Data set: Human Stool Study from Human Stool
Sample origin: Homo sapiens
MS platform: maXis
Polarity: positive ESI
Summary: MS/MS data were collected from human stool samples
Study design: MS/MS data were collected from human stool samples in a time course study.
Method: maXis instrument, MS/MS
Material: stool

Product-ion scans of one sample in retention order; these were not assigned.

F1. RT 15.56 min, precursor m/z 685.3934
109.0171 8
148.0775 12
148.9738 11
158.9463 8
184.9664 9
201.1188 8
258.1343 9
345.2161 8
348.1806 9
349.0676 10
365.3672 8
389.7071 9
511.2629 9
525.8235 8
527.3333 8
615.5656 8
658.4423 10
685.3940 100

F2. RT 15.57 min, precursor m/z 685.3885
68.0878 8
135.0939 12
173.0853 11
345.2123 7
350.1974 11
351.1838 6
387.1685 9
453.7468 7
465.0364 8
508.0185 8
562.7775 7
570.3711 7
574.2799 7
612.8857 7
659.1258 8
683.3128 10
683.3856 7
685.3885 100

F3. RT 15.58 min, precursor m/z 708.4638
298.9368 13
322.2093 20
439.1736 22
440.1781 14
495.2333 44
496.2311 21
497.2300 16
551.2900 79
552.2957 27
553.2916 18
607.3525 71
608.3402 27
608.3525 29
612.3839 14
635.2994 15
663.4066 100
664.4125 34
665.3881 24

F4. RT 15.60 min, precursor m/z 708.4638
148.9738 13
221.1455 15
247.1966 13
439.1719 27
495.2297 100
496.2311 24
497.2485 20
551.2938 57
551.3613 17
552.2916 31
553.2833 19
607.3477 79
608.3588 33
608.4714 21
609.3414 21
663.3971 48
664.4058 48
666.4446 14

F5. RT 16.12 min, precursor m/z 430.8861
65.8853 11
90.9709 10
158.9528 100
159.9580 8
160.9529 9
162.0008 8
193.0937 11
204.0387 8
206.2593 9
217.0651 9
226.9337 57
227.9337 8
228.9611 10
243.0116 8
249.9894 9
294.9143 8
325.1924 8
429.2903 8

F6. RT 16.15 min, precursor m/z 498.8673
90.9743 10
128.1375 5
156.9855 6
158.8538 7
158.9532 100
162.0716 6
182.8857 5
184.8738 6
214.8947 6
226.9368 94
227.9361 8
239.1231 7
257.0469 5
294.9174 8
296.9300 5
327.2183 5
360.0453 6
441.7734 6

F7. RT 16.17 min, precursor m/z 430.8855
90.9702 12
90.9932 6
126.1272 6
151.0067 5
158.9532 100
177.1071 5
219.0964 6
226.9354 61
227.0883 6
229.1056 5
269.0320 5
270.0370 5
294.9413 6
312.2690 5
375.0974 6
399.1423 7
428.2505 5
429.2599 7

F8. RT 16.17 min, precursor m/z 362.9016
90.9686 11
144.0493 10
158.9535 97
169.0845 10
170.9546 10
187.0732 9
207.1595 10
226.9350 100
230.0121 9
242.0273 9
268.0482 21
273.2574 13
278.9248 10
288.1893 9
320.1406 11
322.3348 9
324.3364 13
361.1975 9

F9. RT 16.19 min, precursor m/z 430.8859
53.0519 3
89.8874 3
90.9687 11
158.9525 100
162.9941 4
167.9723 3
167.9929 4
203.9933 3
226.9357 37
227.9348 5
238.9787 3
268.0519 3
293.0825 3
309.0672 3
348.1698 3
352.0716 3
374.2087 3
429.2775 3

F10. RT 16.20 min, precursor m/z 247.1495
107.0540 11
124.0787 100
125.0795 12
148.0763 45
149.0793 3
150.0702 2
165.1005 13
189.0995 6
206.1342 2
230.1174 2

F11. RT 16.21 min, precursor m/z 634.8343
90.9720 6
158.9531 58
159.9555 2
160.9534 3
166.8536 3
178.1774 3
216.9217 3
226.9354 100
227.9414 5
228.9380 3
294.8462 3
294.9185 3
362.8999 14
430.8579 2
430.8896 3
437.1607 3
576.1689 3
604.2942 3

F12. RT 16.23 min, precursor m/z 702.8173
158.9526 19
175.1182 3
219.2671 4
226.9354 100
227.9430 8
228.9346 4
265.1402 3
294.9159 10
349.1760 4
362.9003 14
363.8992 4
392.9006 3
430.8882 5
434.1488 3
500.7877 3
654.3187 3
683.9795 4
699.3400 3
